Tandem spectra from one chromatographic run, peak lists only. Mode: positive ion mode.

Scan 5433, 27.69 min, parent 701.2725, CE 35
249.0342 : 0.09
453.3538 : 0.09
475.0356 : 1.00
514.9834 : 0.04
535.9981 : 0.07
552.3124 : 0.09
554.3133 : 0.06
583.5466 : 0.08
596.2217 : 0.22
659.4016 : 0.07
683.7201 : 0.05

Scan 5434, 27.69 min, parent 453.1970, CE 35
181.0216 : 0.02
209.1093 : 0.09
227.0630 : 1.00
434.9138 : 0.02

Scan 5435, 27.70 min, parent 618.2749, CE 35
224.0997 : 0.54
302.1510 : 0.34
401.3105 : 0.26
424.2278 : 0.90
453.1340 : 0.90
500.5103 : 0.18
564.3782 : 0.56
609.7193 : 1.00

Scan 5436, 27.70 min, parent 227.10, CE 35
116.0159 : 0.20
180.9502 : 0.12
209.0327 : 1.00

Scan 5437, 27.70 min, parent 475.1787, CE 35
249.0943 : 1.00
456.4351 : 0.03

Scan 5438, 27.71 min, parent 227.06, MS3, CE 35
69.9633 : 0.02
115.9319 : 0.19
180.9929 : 0.10
209.1170 : 1.00

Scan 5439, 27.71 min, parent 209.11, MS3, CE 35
70.0850 : 0.04
107.7018 : 0.03
181.0790 : 1.00

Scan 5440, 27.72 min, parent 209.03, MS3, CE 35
181.0194 : 1.00

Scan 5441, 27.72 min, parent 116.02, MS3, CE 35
69.9777 : 1.00

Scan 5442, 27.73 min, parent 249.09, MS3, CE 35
149.6568 : 0.07
151.9894 : 1.00
179.9718 : 0.10
230.9924 : 0.78
232.1416 : 0.05

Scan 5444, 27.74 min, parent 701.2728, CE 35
249.0777 : 0.33
457.2386 : 0.09
475.0582 : 1.00
537.0905 : 0.03
550.5858 : 0.14
552.4848 : 0.05
590.9575 : 0.11
612.5296 : 0.06
665.3754 : 0.11
683.2895 : 0.10

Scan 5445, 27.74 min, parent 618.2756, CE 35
342.4039 : 0.76
369.1196 : 1.00
574.6302 : 0.78

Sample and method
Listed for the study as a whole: food metagenome, blank sample
Acquired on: LTQ-FT (Thermo Fisher Scientific)
Sample: organism: food metagenome; food: Cheese (Parmesan)
Data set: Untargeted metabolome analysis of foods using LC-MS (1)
